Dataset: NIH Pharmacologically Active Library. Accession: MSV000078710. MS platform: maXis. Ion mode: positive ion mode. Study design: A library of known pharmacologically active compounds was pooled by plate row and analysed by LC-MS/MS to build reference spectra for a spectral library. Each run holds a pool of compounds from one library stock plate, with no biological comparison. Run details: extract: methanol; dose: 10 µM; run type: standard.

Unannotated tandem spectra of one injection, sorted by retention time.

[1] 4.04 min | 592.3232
364.1595	7
347.1619	14
346.1530	57
318.1597	15
291.1678	12
281.1126	14
280.1002	7
266.1285	25
264.1122	13
253.1165	6
250.1053	28
249.1007	100
237.0977	6
223.1183	25
222.1137	65
221.1066	86
220.1037	7
208.0784	7
206.0846	10
196.0761	7
181.1350	7
168.0772	6

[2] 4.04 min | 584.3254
483.2255	35
360.2339	34
359.2299	39
358.1254	15
357.2153	27
346.1187	14
332.1647	21
330.1231	13
280.1058	100
278.0935	18
252.2133	26
252.1215	12
251.2091	53
222.1115	47
220.0944	19
195.1480	45
190.1602	13
188.1441	26
166.1212	33
150.1281	28
138.1268	95
135.0445	22

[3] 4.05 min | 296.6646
283.1129	44
280.1103	41
277.8265	54
268.1394	37
259.0820	42
241.0881	59
237.1417	49
223.1196	35
208.1723	43
199.0379	100
189.0541	35
155.9914	44
153.0730	57
152.0714	45
145.0443	46
135.9952	47
135.0869	38
129.0157	64
125.0737	35
115.9984	41
112.0456	37
95.0827	37

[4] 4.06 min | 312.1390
273.1130	16
271.1008	29
256.0851	26
255.0785	42
253.0851	100
222.1072	16
201.0977	14
185.1222	40
185.0664	28
184.0698	23
183.0667	34
181.0809	13
181.0622	18
158.9210	16
142.0471	19
142.0281	24
141.0573	16
141.0221	16
131.0200	39
130.0303	14
129.0226	49
93.0636	15

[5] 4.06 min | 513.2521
468.2458	7
467.2339	7
355.9708	6
332.1170	9
331.1180	30
330.1122	66
329.9969	6
312.1074	11
235.1516	10
197.1295	6
190.1572	9
179.0548	6
178.0698	6
161.0406	7
149.0482	8
137.0418	6
135.0448	100
134.0320	6
123.0267	11
109.0089	7
108.0745	6
87.0210	6

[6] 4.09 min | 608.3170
338.1195	18
337.1144	90
309.1218	31
292.1724	20
291.1700	100
272.1313	10
264.1184	9
263.1151	10
255.1141	37
240.0659	11
238.0888	10
230.0934	10
227.1171	41
226.1010	13
225.1028	33
221.1110	12
213.0694	15
212.0726	56
209.1285	39
184.0753	28
182.1367	9
181.1334	33

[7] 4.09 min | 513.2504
488.1940	9
467.2323	10
434.3739	13
359.8264	9
344.1667	10
331.1197	11
330.1146	100
309.9310	9
273.9853	11
235.1638	9
220.0977	10
191.1837	12
190.1653	12
181.0488	10
148.0755	13
137.0418	10
136.0497	20
135.0452	59
124.0276	9
123.0254	20
108.0559	9
107.0479	16

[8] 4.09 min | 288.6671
268.1432	26
237.0929	20
225.1063	31
224.1247	28
223.1241	79
220.0731	28
211.1433	91
209.0773	33
208.0746	100
207.0658	22
197.1036	27
192.0835	37
191.0714	38
190.0763	21
182.0855	27
181.0791	22
180.0839	49
167.0728	25
153.0711	51
152.0593	29
114.0922	19
103.0122	19

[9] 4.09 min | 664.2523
436.0887	7
409.1099	5
408.0982	10
364.9031	4
358.0678	7
357.0729	27
356.0678	100
355.2989	4
345.0479	6
344.0431	9
312.0577	6
293.1031	5
292.1058	13
278.0955	6
262.1087	4
175.9884	5
133.9928	4
111.8983	6

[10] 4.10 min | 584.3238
418.3552	18
358.1181	26
346.1041	14
332.1479	16
331.1270	12
330.1125	13
295.0920	14
291.1767	13
279.0917	50
278.0927	100
277.1073	14
270.9661	13
268.2732	19
266.0710	16
250.0923	14
249.0956	12
227.1453	18
222.1185	28
150.0876	14
144.1780	15
138.1332	13
106.1117	12

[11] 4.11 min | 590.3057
561.2241	47
396.1663	33
347.1715	40
346.1515	52
318.1524	37
309.1310	54
291.1729	100
278.0956	43
264.1105	64
262.0896	45
250.1009	45
249.1073	64
240.0849	31
224.1280	49
223.1223	87
221.1079	67
220.0879	43
209.0724	30
207.0713	32
191.0748	38
181.1292	43
180.0807	56

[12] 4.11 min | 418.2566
377.9366	6
340.9363	5
318.8451	6
310.1169	5
296.9824	5
248.1880	5
247.1871	10
245.1629	5
227.1287	5
226.1237	33
192.1262	5
190.1084	7
177.1098	5
156.0543	9
155.0499	100
150.0932	6
145.0675	12
129.0691	14
120.0425	8
103.0607	6
93.1059	5
73.0584	4

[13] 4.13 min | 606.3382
337.1165	28
317.1292	26
299.1532	31
298.1537	100
292.1846	17
291.1681	35
253.1341	78
251.1222	22
239.1166	25
237.1005	28
227.1222	20
225.1060	26
223.1200	21
222.1120	49
220.0784	38
212.0723	27
209.1187	16
208.0705	19
192.0833	16
184.0716	18
183.0792	17
181.1306	23

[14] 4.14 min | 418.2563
343.0859	10
336.1283	11
303.0602	11
269.1759	10
259.0728	10
247.1786	23
226.1244	33
193.1315	10
186.0181	13
176.1074	11
156.0712	10
155.0510	100
152.0545	11
150.0950	11
145.0877	10
127.0986	11
121.0513	10
120.0396	11
102.8487	11
102.0952	10
94.0551	10
88.9045	12

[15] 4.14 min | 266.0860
256.9979	40
255.0094	48
207.0914	30
191.0298	29
178.1257	31
176.1100	28
162.0987	29
161.9766	38
160.9692	100
158.9757	82
146.0954	51
144.0801	26
136.0736	70
135.0671	40
132.0578	40
128.0540	29
123.9745	27
118.8519	28
118.0693	51
108.0487	27
103.9537	30
93.0790	32

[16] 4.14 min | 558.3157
533.9324	40
343.1375	34
305.1290	61
268.1300	37
234.1000	42
224.9103	36
224.1205	38
223.1251	100
222.0777	35
221.1127	71
209.1040	34
208.0890	35
207.0341	37
196.0942	34
195.0922	37
194.0948	38
194.0618	33
192.0793	35
191.0161	43
181.1327	35
180.0808	33
167.0745	41

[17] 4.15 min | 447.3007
447.2940	100
445.2891	15
429.2788	14
414.9592	28
413.5050	40
394.8641	13
370.8546	14
368.1078	15
348.1736	15
321.0666	16
314.0901	16
304.9618	13
289.9048	20
248.9513	16
248.1230	21
223.0754	15
212.9435	22
183.2354	17
181.1373	20
162.8367	17
138.0900	19
80.1035	17

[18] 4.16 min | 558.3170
498.4850	30
424.0328	24
371.1610	23
306.1229	25
305.1493	31
305.1225	33
291.1718	58
268.1461	25
224.1208	25
223.1202	100
221.1105	47
208.1103	25
208.0762	88
207.0855	25
206.1071	26
193.0820	40
192.0813	23
191.0673	32
181.1318	33
180.0860	26
125.0738	24
73.9611	24

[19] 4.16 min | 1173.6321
600.2944	7
599.3035	28
598.2976	68
556.2571	5
555.2576	8
376.1817	7
291.1266	21
290.1255	100
247.0807	6

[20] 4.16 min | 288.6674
268.1428	32
251.1163	25
223.1191	50
215.0861	37
211.1414	56
208.1179	31
208.0768	84
206.0814	31
197.1053	29
193.9068	28
191.0682	27
181.0843	100
180.0793	89
168.0766	23
167.0714	26
167.0409	25
156.0760	24
154.0759	38
153.0701	26
152.0624	23
138.1288	37
95.9756	30

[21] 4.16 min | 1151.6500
577.3358	8
576.3221	12
560.3091	19
559.3132	44
558.3076	100
530.2985	7
349.1672	14
348.1691	55
320.8488	7
320.1694	8
306.1294	20
305.1266	48
291.1692	37
277.1268	9
269.1370	10
268.1434	13
224.1199	18
223.1219	46
221.1068	7
209.1343	7
208.0813	12
181.1330	8

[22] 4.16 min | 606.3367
378.1848	38
346.1580	40
344.1407	29
305.1230	23
298.1490	24
291.1703	25
278.0855	43
266.1292	23
254.1382	42
253.1330	93
251.1169	100
249.1017	26
239.1169	47
237.1035	56
223.1242	36
222.1156	53
221.1082	33
220.0997	33
220.0711	27
211.1450	32
197.1141	27
165.8264	23

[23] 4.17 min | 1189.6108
963.8219	23
906.7410	24
802.7269	18
689.8782	21
616.2774	34
615.3325	23
614.2736	69
614.0529	21
600.2870	20
598.3381	20
598.2864	32
508.7309	19
483.5437	19
376.1663	20
375.1710	18
311.1725	20
307.1059	25
306.0999	100
291.1189	23
290.1264	22
269.1704	22
245.7895	18

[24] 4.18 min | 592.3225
364.1609	15
347.1573	13
346.1539	54
321.1233	11
318.1574	21
291.1691	32
282.1214	16
266.1287	18
250.1060	28
249.1015	100
240.1224	15
239.1171	61
223.1216	30
222.1130	44
221.1066	79
220.0980	12
208.0755	19
196.0756	16
183.0931	12
181.1328	18
180.0771	11
168.0821	11

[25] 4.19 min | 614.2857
612.2823	30
477.4839	28
351.1917	36
331.1605	40
310.1198	32
307.1203	28
306.1187	100
298.0946	28
291.2039	32
291.1666	35
278.0881	62
259.0758	26
246.1079	33
245.1378	39
235.0783	33
215.1272	29
211.0395	27
192.0792	33
191.0269	32
181.1292	37
180.0833	33
173.1615	28

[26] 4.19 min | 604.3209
402.6895	34
376.1705	46
328.8193	30
305.1170	29
294.1271	58
266.1276	88
264.1126	39
251.1183	83
250.1079	44
249.0974	62
236.1097	55
224.0871	29
223.1136	51
222.1104	53
221.1082	100
220.0961	46
206.0872	30
197.1099	28
196.0802	29
193.0814	31
192.0795	29
114.1390	29

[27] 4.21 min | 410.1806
408.1678	9
384.2813	10
283.0696	12
273.0966	11
249.0918	9
249.0454	11
247.1175	12
228.0942	9
227.8959	10
185.0746	9
166.0753	22
165.0717	100
156.9875	10
152.0446	9
124.0270	22
123.0252	79
122.9263	10
121.8957	10
113.0402	10
105.0524	10
95.0265	12
73.1026	9

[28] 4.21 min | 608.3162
559.3105	17
558.3125	23
348.1707	23
325.1587	18
305.1249	23
291.1679	24
268.1429	40
266.1323	38
264.1029	12
251.1178	18
249.1032	21
240.1208	26
239.1178	97
224.1210	23
223.1223	100
222.1116	16
221.1097	32
211.1428	19
210.1376	12
207.0919	17
181.1346	18
140.0874	13

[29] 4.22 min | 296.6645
284.1422	33
266.1304	42
264.1133	47
244.7735	37
239.1175	33
223.1241	47
222.1127	46
221.1064	100
211.1442	34
209.1155	31
207.0839	45
206.0872	67
198.1284	29
194.0954	39
183.1552	30
178.0539	29
176.1496	33
169.0793	30
168.0829	47
138.1321	40
128.0652	32
119.0884	31

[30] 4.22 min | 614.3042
456.4966	24
346.1450	26
310.1148	28
307.1518	23
307.1192	23
306.1221	100
305.1599	27
297.1024	33
296.0468	25
240.0664	27
224.1229	45
223.1244	45
216.1122	29
211.1408	29
210.0865	23
197.0932	26
194.0787	23
192.0768	43
153.1362	24
135.8631	22
118.0547	24
107.8450	25

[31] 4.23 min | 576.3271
347.1529	13
346.1483	20
318.1619	14
305.1299	16
291.1722	12
277.1248	12
268.1421	14
262.1422	11
249.1015	12
239.1208	12
233.1115	12
225.1281	10
225.1022	14
224.1261	25
223.1214	53
222.1109	23
221.1081	100
209.1266	16
208.0750	23
207.0922	10
197.1044	12
181.1328	10

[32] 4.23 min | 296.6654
285.1159	22
269.0921	21
250.0980	19
238.1091	20
234.8130	20
224.1288	21
224.0990	40
223.1154	21
222.1073	44
221.1077	82
221.0703	25
220.0975	34
219.0832	22
212.1497	33
211.1449	100
207.0884	21
196.0747	29
194.1147	21
189.0543	20
180.0967	22
168.0788	31
154.9542	23

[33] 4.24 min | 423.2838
350.1779	13
338.2295	11
338.1343	10
313.2095	11
311.1656	12
302.0422	11
276.0312	11
267.0262	10
253.9629	10
232.1565	34
231.1465	100
218.9713	13
217.8242	13
191.8641	14
190.1097	17
188.1180	11
187.1272	12
149.0718	12
137.0721	10
121.0752	76
121.0402	14
118.0655	11

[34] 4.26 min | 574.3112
556.2950	8
378.0682	7
346.1537	23
331.1198	10
325.0445	8
315.0302	13
302.1730	9
292.1683	10
291.1725	18
266.1311	11
250.0940	8
249.1051	13
233.1192	12
223.1256	8
222.1136	18
221.1062	100
220.1001	18
209.1259	8
192.0813	16
181.1289	10
136.0445	11
55.0288	7

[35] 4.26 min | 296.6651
264.1057	50
251.0808	26
248.0786	28
239.1256	41
238.1184	28
222.1116	27
221.1031	100
212.1447	48
207.0899	27
205.0754	43
197.0877	30
196.0688	31
195.0916	28
193.0778	28
192.0766	30
184.1147	34
183.0872	28
180.0968	32
180.0781	30
154.0667	28
127.0022	28
94.0532	33

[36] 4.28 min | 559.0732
431.5291	20
347.1419	16
324.0370	17
316.0246	16
315.0286	100
309.0338	40
307.0333	16
306.0713	17
306.0263	53
298.0071	23
297.0216	27
292.0261	46
291.0271	99
290.0200	20
288.0135	22
286.8899	18
279.9941	16
277.1705	18
270.0497	19
269.0388	20
197.0625	18
149.0143	20

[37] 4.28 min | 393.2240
249.1503	47
236.1460	44
235.1410	72
205.1339	87
191.1135	32
190.1111	100
189.8844	27
183.0824	65
182.0438	27
175.0904	33
163.0878	37
162.0914	54
154.1279	26
151.0891	32
150.0886	59
136.0743	56
135.0694	26
131.0556	38
122.0735	26
106.0646	27
62.0690	27
55.9777	27

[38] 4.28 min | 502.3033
484.2834	55
467.2760	31
466.2772	62
437.9697	31
360.1400	33
329.0144	26
269.0368	23
268.0355	26
266.1100	27
262.1614	45
250.1492	26
237.1673	30
233.1113	48
189.1228	27
171.1173	100
163.0803	31
161.9994	52
150.9472	28
140.0051	25
133.1005	30
128.0630	31
91.8866	24

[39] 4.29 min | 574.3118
470.2420	71
469.2346	39
431.0464	49
348.1734	49
333.1254	81
332.1176	67
331.1182	33
325.1593	39
316.0402	53
315.0331	57
314.0231	33
313.0364	58
306.0271	45
298.0295	32
285.0280	32
280.0074	34
276.0301	33
222.1120	40
221.1045	100
205.8588	39
135.0432	43
104.9504	33

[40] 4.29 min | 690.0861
580.0439	18
442.0420	25
441.0535	21
440.5402	23
440.0495	68
433.1555	17
432.6793	16
432.0441	22
431.1505	31
431.0414	73
422.0431	43
351.0241	16
319.1153	17
316.1110	17
316.0351	34
315.0346	100
306.0269	51
297.0233	16
289.0074	20
269.0323	19
268.0369	23
112.9620	19

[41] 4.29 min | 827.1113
444.0510	8
443.0115	6
441.0574	14
440.0496	36
437.1537	6
432.0406	16
431.0420	68
423.0992	6
423.0318	11
422.0370	11
317.0211	6
316.0394	14
315.0337	30
309.0390	17
306.1690	12
306.0266	18
304.7533	6
297.0213	6
292.0296	28
291.0245	100
288.0124	12
226.0160	6

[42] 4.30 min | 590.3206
455.5569	23
392.2025	22
346.1524	24
319.1345	27
305.1859	54
305.1251	32
291.1682	27
283.1216	33
282.1255	26
277.1254	24
268.1479	40
249.0993	39
239.1181	22
224.1210	47
223.1234	100
221.1050	27
209.1314	42
209.1081	34
192.0860	27
192.0814	30
182.0919	21
137.0254	20

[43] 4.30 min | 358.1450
268.0319	31
261.0922	25
259.0899	13
243.0776	29
242.0889	29
241.0857	59
231.1249	15
219.0399	14
217.0458	28
201.0357	35
199.0382	100
189.0563	24
173.0367	17
171.0670	41
171.0406	30
161.0254	12
131.0174	19
129.0215	81
115.0081	15
112.8561	12
107.0074	14
104.9340	12

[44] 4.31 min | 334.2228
334.2234	72
313.9769	19
311.9910	16
309.8958	14
297.0610	16
295.9691	14
269.0560	16
268.0375	27
194.1012	34
193.1014	100
183.0466	14
178.0838	18
162.2044	17
158.9310	18
152.0690	19
142.1822	19
142.1227	35
141.1140	15
140.1085	51
110.8962	14
98.0992	20
96.0829	19

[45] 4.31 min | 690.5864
527.1516	55
515.3872	43
441.0359	52
440.0250	45
434.9795	38
432.0456	43
431.1980	43
431.0388	53
422.0228	48
368.9059	39
364.1278	52
363.9949	49
315.0368	100
306.0223	49
297.0094	42
291.0193	41
288.0098	94
240.8779	51
212.1222	42
167.0229	43
166.8814	41
132.9832	41

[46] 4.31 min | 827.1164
611.9979	30
591.2977	25
590.3089	33
505.1145	34
483.8105	35
440.0626	34
440.0292	26
432.0415	27
407.9905	26
356.1021	25
339.9702	34
310.3655	29
309.3180	28
309.0223	65
293.8726	32
292.0433	37
291.0275	100
290.0366	46
288.1584	34
269.0463	39
183.2379	40
156.9475	24

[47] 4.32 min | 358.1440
261.0934	13
259.0949	22
243.0818	28
242.0913	24
241.0846	87
240.1770	9
217.0483	12
215.1093	9
201.0365	34
200.0359	11
199.0349	41
191.0418	8
189.0521	11
173.0356	10
171.0687	34
171.0420	19
145.0178	8
136.0694	14
131.0208	25
129.0212	100
121.0444	10
100.9909	8

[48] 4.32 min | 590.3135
360.1356	28
345.8334	24
334.1891	28
319.1425	79
305.1871	42
292.9075	24
291.1668	48
280.1167	41
263.0823	44
249.2052	25
249.1046	33
237.1024	29
223.1243	100
221.1039	44
211.1448	28
209.1295	51
208.0724	44
200.0672	33
192.0805	48
191.0734	34
180.0882	24
168.0815	24

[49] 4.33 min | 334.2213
241.0692	16
214.8875	15
211.1462	17
202.9474	15
197.0313	18
194.1089	35
193.1023	100
179.0909	26
179.0739	18
178.0755	50
176.0647	19
164.9841	20
142.1655	21
142.1205	50
141.1123	22
140.1078	45
139.1535	18
118.0047	15
115.0509	31
111.0408	17
104.1301	21
98.0984	59

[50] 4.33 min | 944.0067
815.9125	22
765.6593	24
736.6412	35
653.1591	32
610.1178	24
609.5477	25
591.7975	24
591.3029	46
590.3652	48
590.2921	100
589.2776	23
577.1702	24
464.7997	24
382.0755	21
380.1406	24
363.0269	29
339.2802	26
333.0694	27
316.8928	21
310.1233	21
267.1168	22
212.1103	22

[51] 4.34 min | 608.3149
360.1593	17
360.1325	40
350.0843	18
334.1733	29
333.1362	17
299.1156	32
298.1216	19
291.1675	58
264.0898	26
263.0771	100
243.1192	19
236.0876	17
235.0829	54
223.1287	19
215.8602	20
213.1522	17
209.1272	44
205.0824	16
181.1357	50
121.1035	16
114.0537	19
60.9668	17

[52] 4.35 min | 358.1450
261.0901	12
259.0942	34
243.0833	26
241.0839	86
218.0471	14
201.0332	18
199.0386	100
198.9612	11
189.0538	26
173.0564	15
171.0664	22
171.0435	15
160.9976	10
143.0130	25
136.0735	23
131.0195	38
130.0293	15
129.0226	100
102.9897	16
100.9897	21
76.8750	10
56.9017	11

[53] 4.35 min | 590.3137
362.1924	21
357.2173	34
338.0816	23
321.1555	22
319.1441	37
291.1718	35
291.1583	21
268.1475	33
263.0788	27
261.1945	23
236.0939	23
235.0888	49
229.0570	21
224.1250	21
223.1216	100
221.1060	26
211.1446	18
209.1266	19
208.0782	30
200.0669	18
190.1602	22
181.1327	29

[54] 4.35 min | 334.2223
334.2176	62
314.1604	13
313.2157	12
212.1396	11
194.1034	36
193.1014	100
192.9960	12
192.9435	14
179.0804	11
178.0789	42
174.0977	11
165.0405	11
142.1229	41
140.1077	61
115.0661	16
115.0359	11
114.0879	17
109.0949	14
98.0977	21
93.0674	14
87.9611	13
74.0758	14

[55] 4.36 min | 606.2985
602.8742	30
490.4524	29
306.1812	31
291.1675	78
281.0936	27
263.0798	100
254.1055	29
251.0910	25
250.0828	28
239.1248	29
237.0973	81
236.0943	52
235.0840	37
225.1041	27
223.1055	28
211.1667	24
207.1370	26
177.1176	24
154.0685	38
153.1361	47
141.0667	23
124.0431	34

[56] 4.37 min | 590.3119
534.2682	42
352.1038	50
338.0845	49
319.1389	42
316.1004	40
291.1657	50
283.7097	42
282.9593	40
274.2073	40
263.0872	72
259.1850	62
237.1028	52
236.0971	70
235.0876	76
223.1241	100
211.1451	76
209.1249	99
203.1153	48
200.0634	57
160.1051	40
130.0164	45
124.0410	73

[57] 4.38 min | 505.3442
505.3378	100
448.7988	9
448.1075	9
445.2472	8
443.3887	7
431.2647	9
429.2831	7
425.1570	7
407.1955	7
398.8449	7
388.1656	8
372.4355	10
371.2343	7
345.8564	7
334.8743	8
332.8632	11
319.0087	7
309.0524	9
250.1052	8
216.1328	11
211.1438	11
187.0293	7

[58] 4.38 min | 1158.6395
593.2977	8
592.3038	21
591.3050	30
591.1503	5
590.3010	100
417.3629	5
325.7914	4
259.1850	5
250.0957	4
200.0623	4

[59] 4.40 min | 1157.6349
593.3058	4
592.2920	14
591.3050	37
590.3048	100
571.6669	4
311.2079	5
302.0804	5

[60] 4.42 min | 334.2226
194.1054	27
193.1012	100
191.0870	5
179.0809	8
178.0790	44
165.0695	8
143.1264	11
142.1224	98
141.1092	9
140.1081	56
124.1151	4
116.0600	5
115.0542	32
108.0767	5
98.0975	9
